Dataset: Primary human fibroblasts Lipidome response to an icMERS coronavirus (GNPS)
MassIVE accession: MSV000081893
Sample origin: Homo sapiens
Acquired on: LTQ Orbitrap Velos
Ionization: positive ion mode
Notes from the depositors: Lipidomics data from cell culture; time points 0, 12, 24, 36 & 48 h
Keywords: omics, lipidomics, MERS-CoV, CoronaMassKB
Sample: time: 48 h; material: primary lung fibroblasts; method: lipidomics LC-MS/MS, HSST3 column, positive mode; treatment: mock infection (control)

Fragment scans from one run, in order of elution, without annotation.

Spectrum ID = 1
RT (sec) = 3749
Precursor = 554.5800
# M/Z	INTENSITY [%]
145.0556	4
158.0474	2
173.0719	23
201.1142	73
203.0429	2
219.1228	5
255.2479	21
283.2679	3
297.3572	3
309.2845	9
423.4342	2
478.7556	3
494.5550	2
495.5358	2
496.5139	2
498.5912	3
499.4416	6
501.6106	8
518.5711	8
535.6985	15
536.6065	32
537.6028	100
//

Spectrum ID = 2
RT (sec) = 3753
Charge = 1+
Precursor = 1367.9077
# M/Z	INTENSITY [%]
681.6533	20
757.6743	37
764.8727	21
768.6649	23
825.6033	39
872.7410	19
971.6061	22
985.0087	22
1000.3361	21
1001.5752	27
1089.8284	35
1134.1515	19
1136.0159	18
1179.1102	33
1226.9639	22
1252.3126	24
1280.0453	19
1283.2015	32
1288.1821	21
1308.1951	42
1308.9478	27
1326.0818	43
1331.0830	26
1332.4082	27
1336.3984	42
1347.4253	22
1350.1094	100
1351.2601	96
//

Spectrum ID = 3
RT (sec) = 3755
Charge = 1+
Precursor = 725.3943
# M/Z	INTENSITY [%]
333.3940	27
340.0324	25
350.2981	2
351.3892	100
361.3025	3
364.2941	16
365.2826	4
594.7713	7
627.6540	4
666.7123	5
669.5913	8
681.6603	3
706.8978	10
708.2332	62
//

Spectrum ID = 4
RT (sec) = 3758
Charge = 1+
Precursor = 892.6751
# M/Z	INTENSITY [%]
184.0436	100
522.5519	3
526.2211	2
588.4355	2
606.6420	4
707.8252	18
708.7133	3
709.7537	4
760.8796	3
761.6899	12
762.6035	2
774.9542	3
805.8135	4
810.7255	8
818.8938	2
831.9067	3
832.7433	12
833.7146	14
834.8586	4
849.8539	2
860.9856	4
873.9189	7
874.8972	15
875.7957	6
//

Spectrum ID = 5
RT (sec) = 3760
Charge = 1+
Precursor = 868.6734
# M/Z	INTENSITY [%]
184.0084	100
185.0629	2
207.9320	6
604.5992	2
661.8052	8
683.7062	37
684.6256	2
685.6884	2
770.7710	7
781.6736	8
783.7054	7
792.7267	2
808.7372	4
809.8018	16
810.7135	7
836.9077	3
850.0924	5
850.9473	18
851.8539	5
//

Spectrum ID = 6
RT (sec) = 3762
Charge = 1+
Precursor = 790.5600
# M/Z	INTENSITY [%]
184.0804	100
185.0423	13
186.0222	2
605.7003	57
649.6559	6
666.7986	5
771.9061	3
772.8292	4
//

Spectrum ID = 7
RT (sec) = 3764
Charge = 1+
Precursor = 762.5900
# M/Z	INTENSITY [%]
184.1107	100
185.0916	11
186.1189	2
281.0863	13
282.0908	11
283.0878	21
284.0753	6
285.0826	4
343.1734	4
357.1155	3
429.1765	3
430.1820	4
431.1748	12
432.1581	6
433.1608	7
503.1679	2
504.3238	6
505.2242	17
506.2015	13
507.1818	20
577.6295	18
743.9331	2
744.9841	6
//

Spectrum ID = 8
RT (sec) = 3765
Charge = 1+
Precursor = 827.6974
# M/Z	INTENSITY [%]
184.0286	100
685.7941	2
686.7783	35
767.6827	3
768.6484	12
809.8224	27
//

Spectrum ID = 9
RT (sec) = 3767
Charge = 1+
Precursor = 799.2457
# M/Z	INTENSITY [%]
184.0605	96
185.0952	5
224.2305	3
517.4944	2
659.7574	100
660.4542	7
700.0609	2
713.6866	2
725.6288	2
739.6709	3
740.6946	23
741.6456	26
742.7819	9
750.8567	3
753.4486	3
756.4855	9
757.6433	17
763.8727	2
768.1813	2
769.2155	2
781.9321	22
782.8751	15
//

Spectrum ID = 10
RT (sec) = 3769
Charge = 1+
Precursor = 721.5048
# M/Z	INTENSITY [%]
184.0292	100
184.9357	9
434.6647	2
435.7032	2
482.4868	2
520.5651	4
521.6730	3
534.7025	3
535.6840	4
536.7201	3
579.6270	6
580.5487	6
597.6349	3
646.7583	2
660.7819	7
661.7028	5
662.6471	3
663.7538	4
665.6516	3
674.8392	2
685.8116	6
686.7493	5
688.8859	4
689.8938	4
702.7821	25
703.7515	27
704.7118	7
//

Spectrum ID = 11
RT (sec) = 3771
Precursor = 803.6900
# M/Z	INTENSITY [%]
184.0808	100
185.1118	20
186.0628	6
662.8104	4
760.6635	3
785.7968	27
//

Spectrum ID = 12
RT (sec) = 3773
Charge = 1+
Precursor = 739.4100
# M/Z	INTENSITY [%]
340.0001	22
347.3632	33
365.3556	100
366.2550	3
370.4005	47
378.3451	3
379.3430	3
598.5965	2
608.7341	18
615.6946	3
622.6933	3
680.6958	2
681.6932	2
683.6509	5
695.6775	3
720.9590	12
722.2262	65
//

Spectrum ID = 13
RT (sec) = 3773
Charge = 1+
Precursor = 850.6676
# M/Z	INTENSITY [%]
184.0400	73
184.8058	3
666.9600	2
667.7367	4
709.7194	100
710.5931	2
763.5797	6
790.7640	32
791.7260	60
792.7554	3
832.0121	2
832.9291	5
//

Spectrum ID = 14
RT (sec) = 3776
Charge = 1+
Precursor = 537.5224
# M/Z	INTENSITY [%]
99.0969	3
123.1114	3
127.1137	3
141.1167	6
151.1198	2
155.1373	6
169.1273	6
183.2082	3
225.1194	13
239.2145	5
263.2859	10
268.2793	6
281.2308	45
282.1627	20
283.3056	2
284.2972	4
297.3361	11
298.2590	2
299.2701	7
312.3502	2
503.2548	2
504.1796	25
508.7127	4
518.6177	19
519.9500	100
520.6935	4
//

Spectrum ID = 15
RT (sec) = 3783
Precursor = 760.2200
# M/Z	INTENSITY [%]
149.0444	15
167.0550	4
184.0728	100
221.0837	9
225.0424	6
239.0940	6
281.0502	13
282.0507	5
283.0475	6
299.0608	22
300.0614	8
301.0581	11
341.0167	6
342.0174	3
343.0144	4
355.0689	8
356.0688	4
357.0660	8
359.0275	11
360.0280	6
361.0249	9
415.0350	8
416.0356	5
417.0336	12
429.0878	5
430.0876	3
431.0854	7
505.1047	4
//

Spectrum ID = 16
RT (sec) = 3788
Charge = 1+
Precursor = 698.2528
# M/Z	INTENSITY [%]
147.0653	4
149.0446	63
167.0551	18
207.0317	7
209.0110	4
221.0840	100
225.0425	86
227.0216	4
239.0945	60
281.0505	30
285.0092	2
295.1027	43
299.0611	49
311.2942	5
312.2972	4
313.1131	8
355.0693	11
359.0278	3
369.1212	19
//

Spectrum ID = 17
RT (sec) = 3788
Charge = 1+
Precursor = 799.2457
# M/Z	INTENSITY [%]
184.0727	100
185.0761	12
223.1315	2
253.2706	4
264.2678	18
265.2711	23
266.2744	15
267.2790	5
283.2827	2
565.8069	2
788.3762	2
//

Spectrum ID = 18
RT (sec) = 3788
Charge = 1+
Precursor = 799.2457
# M/Z	INTENSITY [%]
184.0329	100
185.1106	7
264.2756	20
265.2670	37
266.2758	28
267.2721	10
614.7671	8
615.7321	36
616.7157	50
617.7223	38
618.7555	69
619.7465	10
620.7703	11
629.8037	5
634.8358	15
635.8781	13
636.7634	17
657.7776	6
738.7267	15
739.6799	98
740.6810	44
741.8391	11
743.7544	5
755.5039	11
756.5642	7
767.8468	6
780.8508	27
781.8699	28
//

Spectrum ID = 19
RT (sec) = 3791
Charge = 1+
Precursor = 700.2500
# M/Z	INTENSITY [%]
149.0444	73
150.0433	10
151.0410	13
167.0548	24
207.0319	8
221.0836	100
222.0839	27
223.0800	30
225.0422	87
226.0423	22
227.0385	29
239.0941	60
240.0946	16
241.0909	21
281.0501	27
282.0502	11
283.0473	15
295.1021	32
296.1026	14
297.0995	17
299.0605	41
300.0618	17
301.0577	24
355.0682	6
357.0656	8
369.1204	11
370.1216	6
371.1181	13
//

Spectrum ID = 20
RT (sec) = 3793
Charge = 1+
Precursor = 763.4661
# M/Z	INTENSITY [%]
95.0855	2
106.9009	3
124.9994	6
146.9824	3
149.0439	3
151.0410	3
180.9571	2
184.0726	100
185.0763	25
186.0773	8
203.9068	2
314.2636	2
513.2827	2
562.9230	2
//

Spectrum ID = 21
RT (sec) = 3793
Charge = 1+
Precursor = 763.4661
# M/Z	INTENSITY [%]
184.0465	100
185.0204	24
186.0340	5
283.0797	5
285.1429	3
322.0382	22
322.9905	7
378.3243	8
389.4656	13
390.4715	41
406.8532	3
407.4891	31
408.4799	96
506.1979	4
507.2880	8
508.4004	4
509.2674	5
525.5831	3
579.6974	6
622.7107	4
623.6707	23
639.7506	4
640.7240	33
705.7111	3
708.7509	4
745.8250	20
746.7802	34
747.6038	43
//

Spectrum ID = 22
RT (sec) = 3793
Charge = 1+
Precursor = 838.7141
# M/Z	INTENSITY [%]
146.9813	18
184.0727	49
615.6246	3
654.6124	14
655.6179	100
778.6026	3
779.6099	36
//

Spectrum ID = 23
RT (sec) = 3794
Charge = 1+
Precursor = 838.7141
# M/Z	INTENSITY [%]
655.7439	4
778.8561	16
779.7479	100
780.4548	3
//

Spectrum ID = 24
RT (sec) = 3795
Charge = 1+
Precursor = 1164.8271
# M/Z	INTENSITY [%]
525.6664	18
528.5669	20
538.4808	55
540.5583	60
542.3547	13
548.4305	16
554.5944	15
555.3721	22
557.1805	48
559.7065	25
560.4349	12
562.4209	28
572.4199	14
588.6013	22
605.7855	13
608.2095	13
634.7508	15
726.6098	12
805.6011	23
840.7230	13
978.2128	16
1048.8500	12
1053.0729	19
1104.7460	14
1108.1250	14
1135.2432	16
1147.1313	100
1147.9929	22
//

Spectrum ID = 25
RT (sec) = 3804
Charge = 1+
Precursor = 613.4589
# M/Z	INTENSITY [%]
264.3217	63
265.2996	14
356.3884	3
366.4455	3
384.4710	2
445.3143	4
482.6588	3
497.3090	2
501.4381	30
539.4815	2
550.7103	10
557.4575	100
558.5002	3
594.7471	11
595.6824	7
//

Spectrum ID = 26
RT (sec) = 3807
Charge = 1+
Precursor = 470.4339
# M/Z	INTENSITY [%]
453.4333	100
//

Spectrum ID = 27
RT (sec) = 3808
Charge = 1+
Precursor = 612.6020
# M/Z	INTENSITY [%]
264.2977	100
265.1371	3
355.1018	2
356.3562	3
357.1464	3
366.4209	5
593.7542	4
594.7657	14
595.7054	3
//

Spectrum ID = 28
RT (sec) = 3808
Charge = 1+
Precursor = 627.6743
# M/Z	INTENSITY [%]
132.1380	19
496.5440	100
627.6803	5
//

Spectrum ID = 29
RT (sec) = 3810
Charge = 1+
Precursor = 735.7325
# M/Z	INTENSITY [%]
184.0702	100
185.0193	19
368.4389	4
450.4826	2
548.8385	2
549.7513	4
550.6613	6
593.8334	4
594.7032	37
630.7297	6
648.8230	12
652.6552	5
653.6619	3
675.7716	6
676.7593	3
677.7180	6
679.6740	6
691.0811	3
691.9840	5
699.8417	5
700.7659	3
703.7366	4
716.8867	15
717.8035	28
718.7250	9
//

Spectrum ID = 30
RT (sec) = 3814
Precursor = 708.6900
# M/Z	INTENSITY [%]
97.8595	2
123.1168	3
140.1070	3
140.8910	2
177.8804	2
184.0727	100
185.0762	32
186.0766	13
227.1981	4
260.0516	2
339.3098	2
341.0474	3
366.0983	2
396.3195	3
551.3271	10
581.3611	6
582.3723	9
607.3885	14
652.4868	6
663.4522	5
//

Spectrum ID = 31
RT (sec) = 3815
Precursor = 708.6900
# M/Z	INTENSITY [%]
184.0435	31
452.5278	9
507.5851	8
521.6528	9
522.7255	7
523.6289	9
580.4514	15
581.4245	47
582.4761	32
607.6827	11
610.6947	7
619.7969	7
621.7397	10
631.7881	8
632.7438	20
647.7800	6
648.7249	15
650.7805	38
651.8036	7
652.6809	21
663.4537	71
664.5698	9
672.7256	12
673.6993	40
676.8110	8
689.7743	36
690.7665	100
691.7325	95
//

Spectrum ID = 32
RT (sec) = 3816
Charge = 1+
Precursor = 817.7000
# M/Z	INTENSITY [%]
184.0919	100
185.0907	24
186.0992	9
799.8384	34
//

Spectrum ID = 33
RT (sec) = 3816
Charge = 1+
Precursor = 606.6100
# M/Z	INTENSITY [%]
95.0853	6
97.1010	4
109.1010	4
111.1167	2
121.1008	3
123.1165	2
135.1165	3
236.2365	5
237.2400	6
252.2681	9
253.2712	12
254.2746	4
264.2679	69
265.2711	100
266.2740	32
282.2783	16
283.2817	22
284.2843	8
340.3561	3
341.3596	3
588.5985	6
//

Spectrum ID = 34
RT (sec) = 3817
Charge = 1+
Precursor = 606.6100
# M/Z	INTENSITY [%]
236.2581	2
237.2840	3
264.3235	46
265.3295	61
282.3491	7
283.3314	9
284.3389	3
575.7546	10
576.7446	14
587.0021	4
587.7753	69
588.7350	100
589.6179	2
//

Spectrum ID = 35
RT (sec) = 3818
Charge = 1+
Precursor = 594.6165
# M/Z	INTENSITY [%]
239.2823	41
267.3246	90
268.2982	3
295.3621	100
296.2435	6
300.3745	11
310.3858	55
311.3561	8
327.4052	23
328.3935	25
338.4129	3
534.7741	5
548.7548	3
558.6117	3
564.8340	3
565.7479	12
566.7438	4
575.8192	14
576.7382	92
577.6609	6
//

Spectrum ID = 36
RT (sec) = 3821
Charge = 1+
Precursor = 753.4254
# M/Z	INTENSITY [%]
340.0018	18
361.3865	40
379.3921	100
392.3180	3
697.5576	6
734.9637	4
736.2869	45
//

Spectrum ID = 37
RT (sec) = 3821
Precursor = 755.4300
# M/Z	INTENSITY [%]
184.1311	2
340.0692	14
341.0746	14
342.1062	15
379.4435	100
393.4794	4
571.3820	6
601.7751	3
614.7786	18
624.8818	14
642.5648	4
653.7725	2
675.8323	2
681.8875	3
694.7783	2
695.6790	15
696.6732	11
697.6824	4
698.7651	32
699.7684	16
711.2358	5
712.4011	6
719.7664	3
723.9229	3
736.8055	21
737.8510	54
738.4960	73
739.1538	3
//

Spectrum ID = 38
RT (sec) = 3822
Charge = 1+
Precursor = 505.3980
# M/Z	INTENSITY [%]
111.0921	7
123.0759	7
125.1334	5
139.1671	2
151.1976	10
179.2007	5
207.1996	3
281.2132	3
283.1603	4
295.2290	4
333.3124	2
349.3922	2
351.3682	4
361.3517	4
403.4422	4
417.2164	5
431.4978	5
445.5473	3
446.5394	2
447.5120	7
448.8181	2
463.5626	3
469.5249	8
476.7367	4
487.5641	100
488.5669	15
//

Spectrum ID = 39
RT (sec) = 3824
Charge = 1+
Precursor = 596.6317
# M/Z	INTENSITY [%]
239.2882	17
240.2767	12
267.3137	28
268.3311	35
269.3154	5
295.3629	31
296.3711	42
297.3382	7
310.3861	12
357.3618	8
508.6766	4
560.6907	11
577.8123	26
578.7358	100
579.6354	10
//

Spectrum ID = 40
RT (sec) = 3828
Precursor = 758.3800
# M/Z	INTENSITY [%]
184.0455	100
221.1224	4
281.0589	74
299.0654	7
339.2793	9
340.9799	15
355.0730	12
364.3343	7
367.4039	5
390.3369	3
392.3189	23
415.1536	6
420.3838	59
429.0894	44
429.8257	3
446.4554	5
448.3639	9
503.1236	76
503.7438	3
617.7575	4
640.6830	9
641.7053	10
697.7432	3
698.6370	6
699.7054	5
739.7791	17
740.7573	32
741.5680	7
//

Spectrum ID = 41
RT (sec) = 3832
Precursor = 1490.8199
# M/Z	INTENSITY [%]
524.5453	22
615.5914	14
775.6852	15
842.6912	20
850.9222	23
851.7876	16
866.7502	20
883.5461	20
939.9240	22
967.8260	16
1199.9664	21
1307.4382	19
1308.2948	22
1349.3719	50
1350.3118	66
1367.5256	15
1377.0638	16
1403.6119	19
1421.9805	18
1431.1107	100
1432.3055	28
1440.4719	14
1447.3363	28
1454.7179	16
1472.4343	28
1473.0911	16
1473.8362	16
1481.7373	22
//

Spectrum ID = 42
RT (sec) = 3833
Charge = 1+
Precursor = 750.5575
# M/Z	INTENSITY [%]
184.0690	100
185.0499	24
186.0685	8
359.2964	8
361.3755	13
364.2791	66
365.2941	8
366.3659	4
387.3301	32
390.3931	48
392.2315	26
518.7089	5
533.6504	6
536.6683	3
566.6877	4
609.6216	15
626.7278	20
662.8650	3
663.6786	3
693.7808	4
694.7563	6
705.4700	7
707.6564	4
715.0280	4
718.8112	5
731.8290	12
732.7400	57
733.6630	8
//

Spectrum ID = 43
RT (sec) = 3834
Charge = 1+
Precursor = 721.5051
# M/Z	INTENSITY [%]
184.0403	100
184.9941	19
296.2922	5
534.6608	35
535.6447	57
536.6383	21
550.7025	6
579.6619	8
580.6430	12
593.4308	3
594.4645	9
595.5625	3
633.7772	3
660.8823	5
661.7180	5
662.6599	4
663.7462	5
664.7422	3
674.9009	4
675.8190	3
684.7958	3
685.7842	8
686.7527	3
688.7742	10
689.8199	5
702.8160	31
703.7881	35
704.7572	6
//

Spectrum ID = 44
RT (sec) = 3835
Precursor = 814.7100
# M/Z	INTENSITY [%]
184.0270	37
185.1478	3
629.7698	15
652.2346	5
652.8817	100
673.8142	6
796.8684	13
//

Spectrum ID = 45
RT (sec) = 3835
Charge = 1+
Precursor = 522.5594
# M/Z	INTENSITY [%]
256.2629	19
268.2993	1
270.2785	4
284.2943	19
285.2977	1
294.3148	1
504.5522	1
522.5520	100
//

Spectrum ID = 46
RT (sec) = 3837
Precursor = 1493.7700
# M/Z	INTENSITY [%]
810.7760	26
835.9927	21
850.6779	20
867.8047	30
870.8184	24
872.6516	31
873.4464	32
877.8682	27
886.7941	41
890.7433	23
897.6997	100
917.7982	41
920.6245	33
1014.9718	33
1109.8181	34
1136.2932	21
1311.3719	37
1352.4299	46
1371.4041	56
1375.3134	19
1394.6598	31
1404.8806	23
1433.4941	19
1434.5330	51
1448.2946	27
1458.6461	25
1475.8112	50
1476.4431	36
//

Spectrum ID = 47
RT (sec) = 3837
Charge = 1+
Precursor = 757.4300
# M/Z	INTENSITY [%]
184.0928	25
341.1389	8
342.0518	25
343.1746	8
361.4072	8
363.3901	32
365.3871	5
379.4241	43
382.4595	18
573.6497	6
574.6221	7
616.0978	5
625.8746	12
626.8920	6
640.8758	15
669.7067	5
672.8191	5
697.1036	6
697.7423	29
698.8455	15
699.8414	5
701.4526	11
714.8588	5
721.8627	6
727.8392	6
738.9064	52
739.8635	100
740.6000	75
//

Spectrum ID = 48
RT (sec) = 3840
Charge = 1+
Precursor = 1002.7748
# M/Z	INTENSITY [%]
392.4163	3
398.4357	3
400.4634	5
428.3502	5
549.6750	4
550.7716	6
577.7239	5
578.6504	8
602.6475	3
603.6401	6
609.6915	3
629.8005	4
659.7546	3
660.7848	27
678.7380	6
695.7169	3
776.7336	3
803.4462	3
822.9131	3
860.9808	3
915.8457	3
942.9294	6
944.9539	10
957.0688	4
970.9524	7
973.2257	5
984.9312	100
985.8868	9
//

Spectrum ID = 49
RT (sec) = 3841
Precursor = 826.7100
# M/Z	INTENSITY [%]
184.0477	58
641.6240	5
646.8276	5
684.8278	3
685.7205	100
686.7106	3
739.5354	2
767.6533	42
768.7654	4
770.7573	3
782.6935	3
783.6781	19
794.9205	2
797.5898	5
808.1766	5
808.8420	32
809.9004	4
//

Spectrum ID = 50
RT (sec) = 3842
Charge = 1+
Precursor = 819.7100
# M/Z	INTENSITY [%]
124.9996	7
184.0730	100
185.0766	26
186.0773	15
187.0806	2
//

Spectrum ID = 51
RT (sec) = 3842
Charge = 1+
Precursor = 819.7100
# M/Z	INTENSITY [%]
184.0090	100
185.0177	30
186.0244	17
186.9953	3
355.1141	5
356.0797	4
634.6838	6
678.6986	2
759.8876	5
760.7671	3
787.8424	2
800.8846	3
801.8163	31
802.7651	2
//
